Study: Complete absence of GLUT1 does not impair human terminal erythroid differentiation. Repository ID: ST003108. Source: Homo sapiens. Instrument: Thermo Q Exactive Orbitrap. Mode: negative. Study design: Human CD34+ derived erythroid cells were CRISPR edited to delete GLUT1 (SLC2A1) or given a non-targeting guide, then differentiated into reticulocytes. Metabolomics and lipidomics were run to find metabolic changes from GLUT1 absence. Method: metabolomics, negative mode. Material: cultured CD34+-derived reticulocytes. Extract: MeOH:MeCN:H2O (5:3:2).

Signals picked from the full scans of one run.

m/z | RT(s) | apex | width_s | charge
368.8933 | 3 | 1.9e3 | 3 | -
240.8810 | 3 | 1.1e3 | 5 | -
201.1124 | 4 | 1.5e3 | 17 | -
168.9720 | 4 | 1.6e3 | 3 | -
158.9492 | 4 | 1.2e3 | 3 | -
90.9323 | 5 | 1.1e3 | 5 | -
134.0234 | 5 | 1.7e3 | 28 | -
241.1806 | 5 | 1.7e3 | 9 | -
204.9031 | 5 | 1.4e3 | 9 | -
126.9036 | 5 | 1.4e3 | 13 | -
238.9995 | 5 | 1.3e3 | 4 | -
113.0706 | 5 | 1.3e3 | 8 | -
140.9840 | 5 | 1.1e3 | 5 | -
159.9781 | 6 | 1.3e3 | 3 | -
118.9254 | 7 | 6.5e3 | 3 | -
315.8937 | 7 | 1.2e3 | 4 | -
162.9668 | 7 | 8.5e3 | 5 | -
134.0346 | 7 | 1.4e3 | 8 | -
248.9392 | 7 | 1.3e3 | 4 | -
350.8699 | 7 | 1.2e3 | 5 | -
198.9308 | 8 | 1.4e3 | 9 | -
169.1223 | 8 | 1.2e3 | 6 | -
230.0453 | 8 | 1.2e3 | 5 | -
150.8883 | 8 | 8.9e3 | 5 | -
118.9254 | 8 | 7.3e3 | 3 | -
99.0072 | 8 | 2.1e3 | 5 | -
113.9875 | 8 | 1.7e3 | 8 | -
377.0039 | 8 | 1.7e3 | 9 | -
199.0967 | 8 | 1.5e3 | 8 | -
116.0783 | 8 | 1.4e3 | 7 | -
96.9206 | 8 | 1.4e3 | 5 | -
191.1068 | 8 | 1.4e3 | 14 | -
297.2433 | 8 | 1.4e3 | 18 | -
202.0253 | 8 | 1.3e3 | 6 | -
212.8488 | 8 | 1.3e3 | 4 | -
151.0502 | 8 | 1.2e3 | 7 | -
145.9990 | 8 | 1.2e3 | 7 | -
95.0123 | 9 | 1.2e3 | 4 | -
172.1414 | 9 | 1.2e3 | 6 | -
140.0340 | 9 | 1.7e3 | 8 | -
139.0013 | 10 | 1.5e3 | 8 | -
684.1724 | 10 | 1.3e3 | 6 | -
116.9611 | 10 | 1.3e3 | 6 | -
304.9640 | 10 | 1.4e3 | 9 | -
138.0547 | 11 | 1.3e3 | 5 | -
118.8983 | 12 | 5.1e3 | 2 | -
352.9456 | 12 | 1.7e3 | 19 | -
196.9349 | 12 | 1.5e3 | 14 | -
250.1446 | 12 | 1.5e3 | 8 | -
196.8941 | 12 | 1.4e3 | 8 | -
153.0909 | 12 | 1.4e3 | 3 | -
119.0335 | 12 | 1.3e3 | 16 | -
99.0071 | 12 | 2.9e3 | 3 | -
326.8777 | 12 | 1.3e3 | 3 | -
217.8533 | 13 | 1.2e3 | 7 | -
113.9875 | 14 | 1.9e3 | 9 | -
99.0436 | 14 | 1.5e3 | 22 | -
209.8492 | 14 | 1.4e3 | 5 | -
224.0320 | 14 | 1.3e3 | 6 | -
113.0705 | 14 | 1.2e3 | 4 | -
134.9717 | 14 | 1.1e4 | 14 | -
99.0072 | 14 | 3.0e3 | 4 | -
189.0297 | 14 | 1.4e3 | 3 | -
112.0025 | 14 | 1.3e3 | 13 | -
138.0183 | 15 | 1.2e4 | 17 | -
116.9710 | 15 | 1.2e4 | 17 | -
162.9669 | 15 | 9.2e3 | 8 | -
151.0389 | 15 | 8.8e3 | 31 | -
158.8920 | 15 | 8.1e3 | 17 | -
137.0231 | 15 | 4.7e3 | 18 | -
104.9524 | 15 | 4.1e3 | 19 | -
92.0239 | 15 | 3.6e3 | 4 | -
97.0392 | 15 | 2.6e3 | 2 | -
176.8832 | 15 | 2.4e3 | 6 | -
91.0286 | 15 | 2.2e3 | 10 | -
142.9740 | 15 | 2.0e3 | 6 | -
111.0437 | 15 | 2.0e3 | 19 | -
96.9867 | 15 | 1.9e3 | 5 | -
174.8599 | 15 | 1.9e3 | 27 | -
129.0030 | 15 | 1.9e3 | 9 | -
178.9783 | 15 | 1.9e3 | 8 | -
128.9582 | 15 | 1.8e3 | 22 | -
100.9633 | 15 | 1.7e3 | 23 | -
231.0214 | 15 | 1.7e3 | 5 | -
140.9847 | 15 | 1.6e3 | 8 | -
198.8964 | 15 | 1.4e3 | 5 | -
157.0495 | 15 | 1.4e3 | 4 | -
227.1648 | 15 | 1.3e3 | 11 | -
140.0340 | 15 | 1.2e3 | 5 | -
212.8489 | 15 | 1.5e3 | 7 | -
116.0784 | 15 | 1.3e3 | 9 | -
176.9486 | 15 | 1.2e3 | 24 | -
246.9297 | 16 | 1.2e3 | 9 | -
114.9326 | 16 | 1.5e4 | 3 | -
162.9669 | 16 | 8.1e3 | 6 | -
747.1375 | 16 | 1.8e3 | 18 | -
127.0499 | 16 | 1.5e3 | 4 | -
144.0734 | 16 | 1.4e3 | 24 | -
290.9242 | 16 | 1.3e3 | 3 | -
210.9581 | 16 | 1.2e3 | 4 | -
